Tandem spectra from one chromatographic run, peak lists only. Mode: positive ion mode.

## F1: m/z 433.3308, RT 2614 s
|m/e|I(rel)|
|---|---|
|127.1519|579|
|141.1387|771|
|149.0285|489|
|167.0973|27|
|195.1768|28|
|275.1306|999|
|289.1210|904|
|293.1804|216|
|307.1805|223|

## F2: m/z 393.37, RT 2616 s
|m/e|I(rel)|
|---|---|
|123.1304|62|
|151.1086|66|
|165.1821|79|
|197.1953|62|
|211.1659|63|
|225.1495|88|
|249.2728|109|
|253.2596|110|
|267.2740|120|
|281.2584|139|
|295.2990|137|
|309.3018|150|
|323.3136|111|
|337.3485|81|
|347.4026|89|
|357.4128|137|
|375.3796|999|
|376.2913|142|

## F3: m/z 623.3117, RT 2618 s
|m/e|I(rel)|
|---|---|
|267.2697|203|
|322.0552|153|
|511.3508|141|
|567.3494|999|
|604.8148|26|
|605.6887|102|
|606.3384|332|

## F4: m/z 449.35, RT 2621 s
|m/e|I(rel)|
|---|---|
|85.0907|557|
|99.0940|321|
|100.0919|188|
|123.1348|87|
|141.1184|999|
|142.1409|832|
|143.1250|187|
|149.0326|65|
|149.9807|77|
|167.1067|55|
|289.0940|264|
|290.1253|619|
|291.1412|648|
|307.2041|244|
|308.2066|638|
|309.2058|786|
|391.4307|76|
|431.4134|446|

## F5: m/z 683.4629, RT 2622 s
|m/e|I(rel)|
|---|---|
|283.2697|424|
|295.1283|311|
|311.1817|312|
|313.2431|192|
|399.3773|204|
|467.4692|200|
|468.3560|219|
|493.3332|224|
|553.3909|274|
|569.4662|188|
|571.5440|197|
|607.4399|253|
|623.6035|385|
|625.5503|945|
|648.3292|191|
|664.9731|245|
|665.7029|999|
|666.5352|574|

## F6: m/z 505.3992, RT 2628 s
|m/e|I(rel)|
|---|---|
|163.0933|66|
|179.1942|31|
|203.2346|45|
|210.0178|43|
|249.2703|70|
|270.9312|33|
|299.1964|31|
|305.0853|40|
|320.7748|34|
|377.4605|37|
|405.4342|95|
|407.1848|168|
|409.4430|40|
|441.6867|50|
|443.6634|58|
|469.4997|86|
|487.4155|999|
|497.3249|125|

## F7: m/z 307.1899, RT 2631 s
|m/e|I(rel)|
|---|---|
|71.0608|90|
|141.1434|261|
|149.0333|999|
|167.0540|423|
|251.1550|25|
|289.1814|223|

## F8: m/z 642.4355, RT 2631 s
|m/e|I(rel)|
|---|---|
|91.0540|999|
|95.0489|21|
|95.0854|38|
|97.1010|28|
|105.0333|142|
|109.1009|37|
|111.0440|163|
|123.1163|28|
|129.0546|197|
|267.2693|27|

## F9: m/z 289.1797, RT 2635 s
|m/e|I(rel)|
|---|---|
|106.1407|294|
|111.1470|37|
|121.1146|41|
|123.1620|55|
|141.1265|42|
|148.9866|109|
|151.1591|34|
|163.1931|133|
|166.1951|47|
|176.8459|74|
|181.0958|33|
|187.1905|61|
|196.1285|41|
|227.2523|73|
|247.2237|86|
|271.2607|999|
|272.1999|357|
|273.0665|60|

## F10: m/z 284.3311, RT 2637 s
|m/e|I(rel)|
|---|---|
|116.1131|42|
|123.0389|49|
|154.0773|117|
|181.1305|93|
|200.0534|98|
|211.0660|80|
|221.2297|125|
|222.1210|86|
|223.1175|111|
|224.1552|122|
|226.1091|73|
|228.2379|59|
|229.2882|69|
|239.2497|81|
|254.2267|45|
|256.1035|79|
|266.2577|999|
|267.3013|479|

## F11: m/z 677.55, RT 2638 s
|m/e|I(rel)|
|---|---|
|184.0735|999|
|185.0772|291|
|186.0779|122|

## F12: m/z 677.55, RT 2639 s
|m/e|I(rel)|
|---|---|
|184.0152|999|
|185.0516|248|
|186.0333|112|
|555.4324|44|
|621.4888|57|
|659.5775|130|

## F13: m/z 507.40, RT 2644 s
|m/e|I(rel)|
|---|---|
|183.1423|42|
|335.4100|22|
|373.3531|24|
|409.3529|29|
|447.5048|44|
|448.3878|98|
|449.3379|39|
|451.4555|78|
|461.5245|87|
|471.4763|136|
|488.5595|68|
|489.5383|999|
|490.4674|62|

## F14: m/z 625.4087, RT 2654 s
|m/e|I(rel)|
|---|---|
|201.0978|47|
|231.0883|21|
|251.1692|126|
|267.2886|23|
|269.1869|21|
|339.3067|192|
|341.1556|65|
|387.2717|52|
|393.3168|25|
|411.3535|70|
|503.4636|75|
|515.3513|315|
|517.3665|395|
|533.3295|404|
|568.3592|22|
|569.3559|116|
|607.4091|999|
|608.4324|46|

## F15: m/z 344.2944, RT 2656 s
|m/e|I(rel)|
|---|---|
|194.2408|32|
|195.1738|74|
|217.2548|54|
|267.2185|186|
|268.2798|220|
|281.3432|47|
|283.3391|150|
|285.3484|42|
|288.2667|44|
|289.2335|37|
|295.3129|60|
|298.2365|35|
|299.1060|33|
|309.1829|131|
|311.7402|49|
|324.2447|51|
|326.3275|258|
|327.3169|999|

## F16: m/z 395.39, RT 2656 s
|m/e|I(rel)|
|---|---|
|95.0854|158|
|97.1010|237|
|107.0854|98|
|109.1011|496|
|111.1168|221|
|121.1012|98|
|123.1168|259|
|125.0960|199|
|125.1325|108|
|135.1168|72|
|137.1327|140|
|149.1327|315|
|151.1482|199|
|163.1483|67|
|165.1643|65|
|191.1797|153|
|377.3784|124|
|395.3881|999|

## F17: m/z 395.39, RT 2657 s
|m/e|I(rel)|
|---|---|
|95.0853|86|
|97.1081|102|
|109.1276|139|
|111.0950|145|
|123.1268|136|
|137.1458|65|
|149.1562|194|
|151.1918|74|
|153.1904|61|
|165.1407|80|
|167.1219|74|
|177.1919|65|
|191.1886|314|
|233.2313|121|
|319.3353|68|
|339.2638|70|
|359.3932|511|
|377.3641|999|

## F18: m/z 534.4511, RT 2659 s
|m/e|I(rel)|
|---|---|
|161.1029|55|
|199.1576|99|
|227.2260|54|
|255.1866|151|
|335.2239|75|
|363.3524|56|
|431.8714|78|
|446.4202|74|
|447.4557|446|
|475.3882|58|
|477.5567|128|
|478.3678|63|
|490.7013|61|
|498.4042|222|
|504.5548|84|
|506.5332|96|
|516.5121|999|
|517.4496|482|

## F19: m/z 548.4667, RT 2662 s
|m/e|I(rel)|
|---|---|
|210.2009|37|
|270.2694|59|
|280.8892|32|
|284.3304|54|
|348.3077|37|
|395.3498|38|
|437.3030|63|
|446.8665|45|
|463.3384|44|
|471.4463|35|
|475.3197|41|
|488.4168|73|
|492.1744|36|
|493.3180|778|
|504.6947|46|
|513.0507|273|
|530.4438|999|
|531.4795|477|

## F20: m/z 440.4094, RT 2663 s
|m/e|I(rel)|
|---|---|
|123.1170|14|
|283.2633|102|
|300.2897|134|
|340.3209|579|
|384.3476|26|
|440.4098|999|

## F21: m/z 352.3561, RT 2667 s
|m/e|I(rel)|
|---|---|
|109.0548|55|
|125.0678|49|
|137.1388|50|
|199.1275|37|
|265.2581|58|
|269.2129|45|
|279.2712|60|
|283.2562|49|
|285.2355|999|
|295.2374|51|
|297.2771|69|
|303.3242|38|
|307.3259|119|
|309.3610|41|
|317.3315|159|
|321.3128|49|
|335.3033|652|
|336.2770|62|

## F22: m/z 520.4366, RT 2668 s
|m/e|I(rel)|
|---|---|
|124.0728|40|
|169.1173|54|
|225.1171|31|
|237.2610|53|
|254.2232|30|
|337.3839|31|
|347.2899|45|
|386.3155|31|
|396.3740|42|
|430.3937|44|
|432.4808|42|
|447.4419|294|
|457.4167|48|
|462.4970|48|
|475.5342|33|
|478.4250|34|
|502.5298|999|
|503.4916|587|

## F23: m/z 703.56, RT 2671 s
|m/e|I(rel)|
|---|---|
|184.0171|999|
|185.0266|272|
|186.0374|99|
|685.5720|143|

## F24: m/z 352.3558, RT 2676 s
|m/e|I(rel)|
|---|---|
|83.1101|144|
|195.2298|92|
|198.2079|91|
|212.2128|187|
|226.1861|213|
|233.7791|81|
|240.1744|261|
|254.2766|164|
|267.7706|111|
|282.2727|107|
|296.2990|105|
|297.2393|178|
|303.3543|151|
|316.3475|98|
|317.1461|137|
|321.3650|95|
|334.3693|999|
|335.3655|309|

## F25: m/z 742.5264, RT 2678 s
|m/e|I(rel)|
|---|---|
|184.0028|146|
|227.2286|232|
|255.2937|563|
|283.3473|489|
|311.2615|638|
|459.3514|146|
|601.6398|547|
|611.4723|145|
|644.7114|181|
|682.8961|210|
|683.5770|999|
|684.7064|141|
|699.3338|166|
|707.4791|213|
|712.5864|145|
|724.6456|662|
|725.5935|461|
|734.1917|401|

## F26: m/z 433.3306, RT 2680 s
|m/e|I(rel)|
|---|---|
|85.1105|424|
|99.1127|225|
|141.1438|696|
|149.0354|257|
|167.1304|21|
|275.1609|945|
|289.1052|999|
|293.2664|233|
|307.1921|250|
|415.3987|118|

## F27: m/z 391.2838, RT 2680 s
|m/e|I(rel)|
|---|---|
|113.1272|265|
|149.0424|999|
|167.0569|243|
|261.1805|98|
|279.1406|861|
|373.4283|109|

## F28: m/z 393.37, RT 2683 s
|m/e|I(rel)|
|---|---|
|137.1223|68|
|151.1489|88|
|165.1452|76|
|179.1873|74|
|183.1142|81|
|225.2404|79|
|239.2135|117|
|249.2501|103|
|253.1974|110|
|267.2554|124|
|281.2395|141|
|295.3253|153|
|309.3047|191|
|323.3717|105|
|337.3045|78|
|347.4157|107|
|375.3701|999|
|376.2880|156|

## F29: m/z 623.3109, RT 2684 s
|m/e|I(rel)|
|---|---|
|227.2331|146|
|228.2228|63|
|229.1169|22|
|249.1897|47|
|267.2099|573|
|309.1828|73|
|321.9958|360|
|357.0949|21|
|370.9360|21|
|511.3582|74|
|563.6622|23|
|565.4897|22|
|567.2806|479|
|577.5551|22|
|604.7675|113|
|605.6479|303|
|606.3066|999|
|615.0364|55|

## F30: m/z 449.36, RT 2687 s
|m/e|I(rel)|
|---|---|
|86.1161|260|
|99.0904|325|
|109.1291|62|
|137.1808|33|
|141.1663|993|
|142.1692|734|
|149.1203|57|
|150.1041|39|
|151.1222|82|
|165.1883|72|
|289.1541|387|
|290.2035|861|
|291.1998|999|
|307.2783|101|
|308.2409|301|
|309.2496|358|
|430.5131|38|
|431.4583|606|

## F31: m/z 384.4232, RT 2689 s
|m/e|I(rel)|
|---|---|
|300.3280|69|
|328.3795|28|
|340.3597|37|
|349.4034|24|
|366.4385|999|
|367.3683|169|

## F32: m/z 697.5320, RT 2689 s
|m/e|I(rel)|
|---|---|
|146.9819|131|
|384.4199|27|
|474.4676|27|
|492.4782|30|
|514.4592|999|
|638.4521|450|
|697.5272|33|

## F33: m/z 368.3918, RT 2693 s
|m/e|I(rel)|
|---|---|
|102.1061|246|
|140.1688|101|
|200.0736|67|
|256.1981|63|
|270.3233|878|
|285.3024|60|
|295.1074|63|
|300.3730|155|
|307.8946|141|
|310.3527|265|
|312.2451|259|
|322.3832|98|
|327.0975|96|
|340.3878|242|
|350.2872|999|
|351.3076|325|
|353.2912|237|
|354.3226|69|

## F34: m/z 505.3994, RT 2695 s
|m/e|I(rel)|
|---|---|
|221.1534|84|
|293.3584|42|
|314.3557|142|
|333.7278|25|
|346.9933|53|
|349.3909|48|
|377.4007|126|
|380.0068|173|
|429.4759|25|
|458.6584|102|
|459.5412|38|
|469.5634|76|
|477.5708|23|
|487.5064|999|
|497.2282|79|

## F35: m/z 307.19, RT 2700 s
|m/e|I(rel)|
|---|---|
|57.0164|23|
|99.1237|118|
|141.1562|249|
|149.0743|999|
|153.1775|20|
|167.0225|286|
|251.1475|52|
|289.2088|250|

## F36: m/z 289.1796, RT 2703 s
|m/e|I(rel)|
|---|---|
|96.0575|142|
|101.9286|170|
|106.0863|999|
|121.1022|164|
|133.1131|177|
|180.1743|170|
|184.9034|162|
|228.2047|426|

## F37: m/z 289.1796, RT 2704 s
|m/e|I(rel)|
|---|---|
|116.9525|102|
|129.1515|58|
|135.1012|206|
|149.0722|67|
|163.1961|186|
|166.2148|83|
|167.2053|89|
|187.2166|69|
|201.2035|55|
|205.1754|64|
|219.1517|199|
|229.1848|265|
|233.2512|281|
|243.2173|89|
|247.3122|113|
|261.2685|52|
|271.2530|999|
|272.1277|535|

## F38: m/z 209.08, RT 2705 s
|m/e|I(rel)|
|---|---|
|149.0743|999|
|151.0624|21|
|167.0552|436|
|182.1300|66|
|191.0696|877|

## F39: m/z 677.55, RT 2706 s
|m/e|I(rel)|
|---|---|
|184.0737|999|
|185.0773|296|
|186.0780|144|

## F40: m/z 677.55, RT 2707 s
|m/e|I(rel)|
|---|---|
|184.0684|999|
|185.0643|258|
|186.0249|119|
|555.3570|71|
|621.4699|89|
|659.5934|177|

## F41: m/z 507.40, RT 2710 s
|m/e|I(rel)|
|---|---|
|225.1418|25|
|281.2927|21|
|321.3217|21|
|328.2981|65|
|329.4014|39|
|385.3730|32|
|391.2982|33|
|393.0330|24|
|409.3412|37|
|419.5136|24|
|447.3404|51|
|448.4049|127|
|451.3424|86|
|463.5155|22|
|471.5055|80|
|479.5215|26|
|489.4708|999|
|490.3191|32|

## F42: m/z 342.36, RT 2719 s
|m/e|I(rel)|
|---|---|
|228.2504|22|
|237.2565|20|
|285.3030|67|
|296.3165|37|
|311.3679|27|
|314.3738|443|
|324.3792|999|

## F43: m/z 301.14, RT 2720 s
|m/e|I(rel)|
|---|---|
|140.9741|10|
|197.1667|11|
|217.1677|10|
|240.2324|78|
|245.0786|17|
|301.1411|999|

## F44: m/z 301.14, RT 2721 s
|m/e|I(rel)|
|---|---|
|112.9979|113|
|146.9726|241|
|153.1788|92|
|161.1705|150|
|177.1787|113|
|199.2081|204|
|203.2225|128|
|215.1916|89|
|216.9279|63|
|229.2104|63|
|241.1346|567|
|244.1148|56|
|255.2140|166|
|256.3216|95|
|257.1771|172|
|259.2889|157|
|283.2837|999|
|284.3164|475|

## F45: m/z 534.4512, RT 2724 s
|m/e|I(rel)|
|---|---|
|194.2109|65|
|199.0732|96|
|253.1469|67|
|262.2698|95|
|265.2334|89|
|346.2301|83|
|405.3663|87|
|440.9860|69|
|447.3714|142|
|474.4297|73|
|477.9857|157|
|490.4861|85|
|498.7346|55|
|499.4272|111|
|515.6636|75|
|516.5369|999|
|517.5166|400|
|525.0099|74|

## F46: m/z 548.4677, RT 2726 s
|m/e|I(rel)|
|---|---|
|141.1725|26|
|151.0936|25|
|205.1472|29|
|210.2248|47|
|211.2613|30|
|237.2104|27|
|264.2971|30|
|282.3358|36|
|335.2701|26|
|375.1819|28|
|437.3206|43|
|447.5175|26|
|488.4861|63|
|490.4783|29|
|493.2989|467|
|512.5247|58|
|530.5375|999|
|531.4216|226|

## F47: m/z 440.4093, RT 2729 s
|m/e|I(rel)|
|---|---|
|123.1170|14|
|283.2636|105|
|300.2902|139|
|340.3213|580|
|384.3477|28|
|440.4103|999|

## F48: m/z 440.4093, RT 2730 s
|m/e|I(rel)|
|---|---|
|283.2324|138|
|300.2570|182|
|340.3429|999|
|384.3142|74|
|422.3136|31|

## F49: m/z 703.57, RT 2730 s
|m/e|I(rel)|
|---|---|
|184.0390|999|
|185.0655|278|
|186.0787|127|
|685.6276|164|

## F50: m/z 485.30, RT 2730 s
|m/e|I(rel)|
|---|---|
|95.1093|127|
|123.1167|317|
|141.8916|151|
|149.0599|757|
|154.0878|160|
|172.9606|152|
|194.2063|140|
|233.1175|183|
|268.1207|131|
|293.6984|167|
|300.2883|187|
|340.3201|999|
|345.1548|153|
|348.8286|190|
|364.4002|159|
|399.2241|168|
|466.4990|287|

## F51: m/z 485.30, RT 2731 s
|m/e|I(rel)|
|---|---|
|149.1375|55|
|233.1649|56|
|247.3084|97|
|275.2822|70|
|327.3773|70|
|340.4058|324|
|359.1721|144|
|368.6530|58|
|369.3890|67|
|409.3016|57|
|425.5132|55|
|429.4700|79|
|443.4793|89|
|450.5328|104|
|457.5305|59|
|466.5538|359|
|467.4354|999|
|468.4418|794|

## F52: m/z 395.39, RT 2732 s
|m/e|I(rel)|
|---|---|
|95.0853|402|
|97.1010|447|
|107.0854|225|
|109.1012|999|
|111.0803|110|
|111.1168|358|
|121.1012|243|
|123.1169|532|
|125.0961|346|
|125.1329|131|
|135.1172|158|
|137.1328|293|
|149.1326|503|
|151.1482|337|
|163.1485|109|
|191.1798|215|
|377.3773|137|
|395.3851|340|

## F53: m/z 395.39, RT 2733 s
|m/e|I(rel)|
|---|---|
|95.1243|68|
|97.1359|118|
|109.1463|128|
|111.1407|100|
|123.1416|102|
|139.1273|51|
|149.1438|172|
|179.1893|40|
|191.2095|174|
|205.2068|51|
|233.2897|63|
|283.3125|41|
|337.4044|58|
|338.7928|43|
|339.4120|79|
|359.3942|444|
|377.3993|999|
|378.3350|74|

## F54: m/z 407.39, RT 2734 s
|m/e|I(rel)|
|---|---|
|137.1013|87|
|169.1182|79|
|183.1087|86|
|197.0863|100|
|211.1593|105|
|225.1585|134|
|239.2153|202|
|253.2082|150|
|267.1644|186|
|281.2388|187|
|295.1432|291|
|309.3331|127|
|323.3380|242|
|333.3640|85|
|337.2855|130|
|351.3295|113|
|371.3755|94|
|389.3965|999|

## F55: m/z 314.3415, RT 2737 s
|m/e|I(rel)|
|---|---|
|296.3473|999|
|297.2648|102|

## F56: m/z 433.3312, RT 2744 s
|m/e|I(rel)|
|---|---|
|99.1038|171|
|127.0993|589|
|141.1396|705|
|149.0145|491|
|167.1396|29|
|275.1129|999|
|289.1691|865|
|293.1379|258|
|307.1798|239|
|375.4187|23|
|377.4427|26|
|415.4823|195|
|416.2122|33|

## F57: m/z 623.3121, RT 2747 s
|m/e|I(rel)|
|---|---|
|137.1272|24|
|249.2393|43|
|322.0036|358|
|357.1324|49|
|371.0764|24|
|511.2885|65|
|563.5626|32|
|565.5055|22|
|567.3535|432|
|588.6678|40|
|604.5599|103|
|605.6962|279|
|606.3422|999|
|615.0215|30|

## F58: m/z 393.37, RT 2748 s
|m/e|I(rel)|
|---|---|
|165.1806|78|
|183.1283|80|
|207.2500|76|
|225.2133|78|
|239.2235|106|
|253.2441|100|
|263.2632|54|
|267.2513|117|
|281.2726|119|
|291.3026|81|
|295.2512|146|
|309.3088|176|
|323.3277|95|
|337.3114|63|
|347.4236|97|
|357.3848|117|
|375.3912|999|
|376.3084|139|

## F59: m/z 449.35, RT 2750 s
|m/e|I(rel)|
|---|---|
|85.1139|344|
|86.1032|148|
|99.0835|309|
|141.0927|978|
|142.1440|710|
|143.1555|190|
|149.0370|64|
|150.0212|61|
|151.0425|39|
|165.1097|22|
|168.1784|20|
|289.1436|409|
|290.1803|931|
|291.1856|999|
|307.1632|89|
|308.2567|255|
|309.2581|259|
|431.5050|295|

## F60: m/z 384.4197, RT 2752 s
|m/e|I(rel)|
|---|---|
|113.1026|26|
|212.2266|571|
|282.3070|29|
|328.3859|47|
|342.3885|25|
|356.3850|270|
|366.3946|999|
|367.4062|88|

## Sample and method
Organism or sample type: Homo sapiens
Instrument: LTQ Orbitrap Velos
Preparation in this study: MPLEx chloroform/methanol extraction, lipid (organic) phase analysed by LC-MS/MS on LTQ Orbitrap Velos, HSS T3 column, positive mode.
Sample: material: primary human microvascular endothelial cells; method: lipidomics, positive mode, HSS T3 column, LTQ Orbitrap Velos; treatment: mock infection; time: 36 h; extract: MPLEx chloroform phase (lipids)
Study: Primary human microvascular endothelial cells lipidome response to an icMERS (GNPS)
